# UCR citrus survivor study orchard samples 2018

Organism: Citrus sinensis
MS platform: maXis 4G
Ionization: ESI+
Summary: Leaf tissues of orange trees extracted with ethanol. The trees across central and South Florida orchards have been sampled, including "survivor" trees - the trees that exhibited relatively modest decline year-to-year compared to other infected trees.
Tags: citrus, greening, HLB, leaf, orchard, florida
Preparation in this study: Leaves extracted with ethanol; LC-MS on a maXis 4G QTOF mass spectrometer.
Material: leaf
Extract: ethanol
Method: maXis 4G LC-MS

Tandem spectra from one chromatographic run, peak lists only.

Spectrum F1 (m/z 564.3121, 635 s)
m/z: 175.0391; 184.1127; 187.0415; 203.1775; 229.0824; 257.0784; 259.0952; 313.1456; 496.2470; 561.4099
I: 44; 100; 24; 19; 37; 58; 20; 66; 30; 48

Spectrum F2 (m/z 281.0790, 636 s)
m/z: 107.0878; 125.0960; 125.1292; 167.0736; 209.0771; 222.0695; 262.0638; 265.2499; 266.1566; 281.0827
I: 21; 12; 11; 14; 10; 12; 17; 22; 15; 100

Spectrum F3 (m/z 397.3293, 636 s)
m/z: 95.0855; 111.1045; 166.0511; 209.0742; 213.1513; 225.0930; 376.7519; 378.7575; 395.2070; 397.3296
I: 3; 2; 2; 2; 2; 2; 2; 2; 2; 100

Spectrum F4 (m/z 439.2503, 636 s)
m/z: 121.0992; 123.1189; 142.8949; 163.1461; 203.1807; 246.1545; 253.1123; 407.3651; 437.2196; 439.2495
I: 12; 11; 9; 11; 10; 9; 9; 10; 14; 100

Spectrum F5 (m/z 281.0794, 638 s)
m/z: 83.0865; 97.0656; 99.1172; 100.0615; 121.0997; 123.1169; 157.1428; 180.0373; 279.1202; 281.0804
I: 29; 14; 17; 15; 16; 16; 16; 18; 22; 100

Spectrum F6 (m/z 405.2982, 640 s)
m/z: 319.0966; 334.1163; 335.0656; 335.1258; 336.1267; 403.1514; 403.1889; 403.2854; 403.3177; 405.2986
I: 2; 4; 2; 10; 3; 4; 8; 2; 5; 100

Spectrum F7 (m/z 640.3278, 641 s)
m/z: 121.0259; 133.1013; 150.0541; 166.0493; 203.0704; 252.1749; 284.1638; 396.2552; 638.4325; 640.3242
I: 21; 16; 22; 89; 30; 24; 17; 100; 17; 74

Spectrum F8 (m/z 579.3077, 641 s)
m/z: 147.0456; 245.0846; 265.0818; 266.0869; 337.2149; 349.1427; 350.1462; 549.2841; 577.2821; 579.3078
I: 3; 3; 19; 3; 3; 12; 3; 2; 12; 100

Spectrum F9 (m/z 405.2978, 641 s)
m/z: 147.1168; 218.9891; 285.2290; 333.0955; 334.1158; 335.1270; 336.1162; 403.1519; 403.1939; 405.2976
I: 10; 10; 9; 10; 10; 22; 10; 10; 44; 100

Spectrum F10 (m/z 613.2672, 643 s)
m/z: 347.1849; 369.2078; 382.1791; 425.2004; 526.2609; 527.2589; 553.2514; 554.2520; 610.3839; 613.2676
I: 26; 23; 15; 16; 25; 19; 30; 16; 24; 100

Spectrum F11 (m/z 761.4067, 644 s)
m/z: 257.0787; 258.0928; 297.1130; 313.1453; 314.1455; 569.2188; 625.2748; 637.2841; 693.3488; 694.3469
I: 100; 21; 22; 51; 21; 43; 22; 21; 41; 22

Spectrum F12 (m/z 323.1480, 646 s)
m/z: 183.0796; 239.0721; 241.0489; 244.0721; 255.0628; 281.0783; 282.0830; 297.1153; 299.0888; 323.1470
I: 13; 18; 9; 9; 19; 64; 10; 23; 18; 100

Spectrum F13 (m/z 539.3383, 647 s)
m/z: 121.0283; 122.0314; 181.0873; 189.0906; 196.1138; 266.1504; 281.0793; 335.1304; 495.2534; 496.2531
I: 100; 12; 5; 16; 8; 7; 21; 4; 9; 7

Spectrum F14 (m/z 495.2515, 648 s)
m/z: 213.0642; 241.1107; 267.0997; 335.1249; 336.1328; 367.3336; 492.2326; 493.2402; 493.3516; 495.2514
I: 1; 1; 1; 25; 7; 1; 1; 1; 4; 100

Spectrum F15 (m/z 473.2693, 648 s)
m/z: 203.0345; 215.0345; 229.0863; 257.0800; 259.0954; 271.0966; 313.1437; 314.1461; 417.2076; 473.2702
I: 7; 5; 7; 14; 17; 13; 100; 22; 18; 47

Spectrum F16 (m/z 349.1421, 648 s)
m/z: 111.1195; 124.0776; 136.1095; 158.9991; 215.0726; 215.1157; 239.0621; 251.0861; 316.1514; 349.1435
I: 4; 5; 6; 6; 4; 4; 5; 4; 6; 100

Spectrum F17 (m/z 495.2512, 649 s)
m/z: 335.1258; 336.1298; 337.1300; 353.1363; 493.3516; 495.2517
I: 28; 6; 1; 1; 2; 100

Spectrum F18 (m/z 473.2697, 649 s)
m/z: 161.1325; 203.0343; 257.0815; 259.0972; 271.0950; 313.1442; 314.1464; 417.2086; 418.2088; 473.2701
I: 6; 7; 15; 17; 12; 100; 22; 17; 6; 40

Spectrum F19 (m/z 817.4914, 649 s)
m/z: 184.0719; 229.0863; 252.1764; 313.2744; 335.1220; 495.2522; 496.2536; 539.2852; 575.4971; 815.5314
I: 33; 66; 47; 34; 37; 100; 41; 18; 20; 68

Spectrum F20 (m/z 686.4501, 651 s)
m/z: 259.0999; 313.1357; 351.2159; 683.2992; 683.4402; 683.9730; 684.3135; 684.4672; 684.5273; 686.4520
I: 8; 5; 5; 10; 7; 7; 6; 17; 5; 100

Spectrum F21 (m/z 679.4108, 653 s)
m/z: 121.0293; 166.0494; 181.0883; 182.0934; 196.1135; 197.1169; 240.1412; 676.4539; 677.4681; 679.4094
I: 18; 7; 31; 3; 33; 5; 3; 4; 6; 100

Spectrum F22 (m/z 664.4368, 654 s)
m/z: 333.2019; 345.2415; 349.1959; 377.2644; 389.2296; 403.1847; 407.3508; 661.4645; 662.4676; 664.4344
I: 11; 10; 7; 8; 7; 13; 7; 59; 50; 100

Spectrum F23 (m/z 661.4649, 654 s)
m/z: 188.1058; 333.2241; 345.2384; 349.1985; 403.1897; 405.2274; 627.4595; 659.3069; 659.4435; 661.4651
I: 5; 6; 5; 24; 10; 19; 4; 8; 22; 100

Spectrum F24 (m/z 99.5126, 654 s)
m/z: 78.9987; 88.0055; 97.0095; 98.0099
I: 11; 39; 100; 17

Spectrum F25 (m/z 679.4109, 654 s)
m/z: 121.0296; 166.0528; 181.0893; 182.0924; 196.1115; 197.1156; 238.1612; 676.4533; 677.4550; 679.4113
I: 35; 7; 39; 12; 61; 9; 7; 7; 8; 100

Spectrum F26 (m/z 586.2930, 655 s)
m/z: 119.0878; 159.1165; 195.1009; 327.1528; 328.1689; 403.1879; 404.1938; 504.3646; 584.3099; 586.2940
I: 3; 3; 2; 5; 3; 34; 11; 2; 2; 100

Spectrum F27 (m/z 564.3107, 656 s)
m/z: 175.0390; 269.0762; 283.0953; 325.1424; 339.1600; 340.1670; 353.2079; 381.2063; 382.2108; 564.3148
I: 4; 5; 4; 14; 5; 4; 7; 100; 20; 27

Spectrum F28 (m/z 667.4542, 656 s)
m/z: 317.2094; 333.2084; 373.2371; 375.2617; 389.2231; 664.5126; 664.9435; 665.3387; 665.4385; 667.4528
I: 20; 15; 10; 9; 9; 11; 10; 12; 19; 100

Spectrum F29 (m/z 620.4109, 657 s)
m/z: 89.0594; 133.0840; 257.0813; 271.0973; 313.1439; 325.1446; 381.2038; 555.2384; 609.4285; 620.4105
I: 4; 4; 5; 5; 9; 3; 8; 10; 4; 100

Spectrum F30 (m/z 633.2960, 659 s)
m/z: 250.1598; 310.0682; 310.1085; 311.1104; 338.1027; 339.1088; 340.1208; 587.2540; 588.2558; 633.2982
I: 36; 10; 55; 13; 75; 16; 10; 79; 31; 100
